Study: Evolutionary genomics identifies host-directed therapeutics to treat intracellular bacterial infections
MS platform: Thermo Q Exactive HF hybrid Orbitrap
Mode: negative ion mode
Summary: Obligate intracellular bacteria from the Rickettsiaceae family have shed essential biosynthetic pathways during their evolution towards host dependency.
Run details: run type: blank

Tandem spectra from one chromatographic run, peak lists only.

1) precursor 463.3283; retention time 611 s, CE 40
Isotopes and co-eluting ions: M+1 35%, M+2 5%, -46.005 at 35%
strong (>30%): 59.0126
medium (5-30%): 458.0723 337.1668 301.7876

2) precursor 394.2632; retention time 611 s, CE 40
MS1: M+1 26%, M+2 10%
strong (>30%): 61.9870
medium (5-30%): 312.1736 310.9044 301.8120 301.7727 262.2684 95.0312 59.0129

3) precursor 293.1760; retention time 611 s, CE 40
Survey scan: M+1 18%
strong (>30%): 293.1777 236.1049 221.1539 220.1462 193.1592 96.9587
medium (5-30%): 274.8826 249.1857 197.8040 192.1154 177.0904 136.0883 79.9562 71.0128

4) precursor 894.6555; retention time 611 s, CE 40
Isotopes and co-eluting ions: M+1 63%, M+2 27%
strong (>30%): 519.4857 301.8119 301.7776 88.9731

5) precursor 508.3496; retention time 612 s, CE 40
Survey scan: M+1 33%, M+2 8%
strong (>30%): 61.9872
medium (5-30%): 480.6576 301.7923 228.1120 209.1152

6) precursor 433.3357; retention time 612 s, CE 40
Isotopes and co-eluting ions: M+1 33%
strong (>30%): 301.7959 59.0128
medium (5-30%): 329.9298 167.2728 157.4843 110.8065 74.6704 61.8196

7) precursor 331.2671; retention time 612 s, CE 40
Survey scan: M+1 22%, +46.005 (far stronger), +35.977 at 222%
strong (>30%): 331.2669
medium (5-30%): 313.2572 301.7775 295.2455 91.0803 59.0124

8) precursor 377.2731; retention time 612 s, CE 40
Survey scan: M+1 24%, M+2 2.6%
strong (>30%): 301.7967 112.2033 69.3989 58.8623

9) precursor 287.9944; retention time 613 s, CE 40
strong (>30%): 59.0126
medium (5-30%): 227.9745 128.0160

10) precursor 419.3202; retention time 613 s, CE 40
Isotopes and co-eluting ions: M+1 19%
strong (>30%): 166.0034 59.0128
medium (5-30%): 402.9257 61.9869

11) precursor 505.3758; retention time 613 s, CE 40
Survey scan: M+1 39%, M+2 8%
strong (>30%): 59.0126
medium (5-30%): 445.3575
weak (<5%): 301.8115 138.4916 118.4277 100.5997 95.8437 89.6429 59.4693 55.4655

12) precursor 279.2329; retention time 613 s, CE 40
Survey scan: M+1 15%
strong (>30%): 279.2330
medium (5-30%): 96.9593

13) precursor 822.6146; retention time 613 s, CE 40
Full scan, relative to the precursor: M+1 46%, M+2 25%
strong (>30%): 61.9870
medium (5-30%): 301.7954
weak (<5%): 745.2075 456.8673 328.8179 132.0496 75.9939 68.0447

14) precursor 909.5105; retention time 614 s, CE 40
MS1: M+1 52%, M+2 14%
strong (>30%): 801.6046 759.8304 303.9252 301.7929 258.8303 243.7819 115.1115

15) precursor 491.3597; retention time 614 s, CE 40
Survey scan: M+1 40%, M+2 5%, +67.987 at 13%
strong (>30%): 322.7786 317.9559 301.7944 286.0210

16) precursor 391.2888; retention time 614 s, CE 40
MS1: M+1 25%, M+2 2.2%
strong (>30%): 59.0125
weak (<5%): 331.2676 301.7784

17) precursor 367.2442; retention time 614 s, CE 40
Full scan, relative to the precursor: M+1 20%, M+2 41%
strong (>30%): 301.8011 203.8303 64.9227

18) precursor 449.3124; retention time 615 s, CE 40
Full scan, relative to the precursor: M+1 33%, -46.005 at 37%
strong (>30%): 301.7976
medium (5-30%): 429.9875 189.1815 61.9873 56.0250

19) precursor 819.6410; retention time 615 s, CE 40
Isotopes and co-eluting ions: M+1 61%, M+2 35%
strong (>30%): 759.6207 627.5185 301.7802 232.2644 174.8015
medium (5-30%): 600.3112 448.3404 166.2103 120.9575

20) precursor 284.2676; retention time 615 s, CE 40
strong (>30%): 284.2680
medium (5-30%): 187.0973 135.0647 82.9294 61.9873

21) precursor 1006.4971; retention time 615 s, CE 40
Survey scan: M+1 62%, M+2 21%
strong (>30%): 115.9196
medium (5-30%): 842.4148 476.2413 301.8051 180.8649 124.0804 121.9358 77.0058

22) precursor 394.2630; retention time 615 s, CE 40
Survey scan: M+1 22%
strong (>30%): 301.8007 61.9870
medium (5-30%): 326.9792 312.1728 132.9979 62.0013 59.0126

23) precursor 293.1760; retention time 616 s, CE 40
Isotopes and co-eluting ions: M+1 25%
strong (>30%): 293.1778 236.1048 221.1540 220.1467 193.1586
medium (5-30%): 249.1857 228.2863 192.1156 177.0923 136.0885 96.9589 79.9561 71.0127
weak (<5%): 173.0357

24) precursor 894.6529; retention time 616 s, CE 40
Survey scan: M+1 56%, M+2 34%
strong (>30%): 801.1981 788.1378 209.4791 97.8513 88.7633 73.4616 72.2100 66.8160 64.4719

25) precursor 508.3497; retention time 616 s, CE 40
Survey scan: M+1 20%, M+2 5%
strong (>30%): 301.7952 61.9873 59.0127
medium (5-30%): 69.0471

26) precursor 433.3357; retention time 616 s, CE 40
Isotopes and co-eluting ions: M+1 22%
strong (>30%): 301.7865 59.0126
medium (5-30%): 355.3641 326.0922 113.9675

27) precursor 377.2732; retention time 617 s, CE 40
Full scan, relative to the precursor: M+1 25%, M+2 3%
strong (>30%): 301.7953 167.0776 156.9395 116.1146 67.0752

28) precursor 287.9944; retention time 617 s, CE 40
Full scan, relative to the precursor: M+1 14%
strong (>30%): 59.0125
medium (5-30%): 238.8289 227.9712 84.0020 83.9255
weak (<5%): 86.9097

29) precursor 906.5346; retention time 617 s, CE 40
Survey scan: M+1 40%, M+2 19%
strong (>30%): 295.4984 186.2344 64.8670

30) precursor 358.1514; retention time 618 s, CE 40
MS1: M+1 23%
strong (>30%): 301.8178 301.7740 298.1296 184.0434 59.0128
medium (5-30%): 329.8513 61.9874
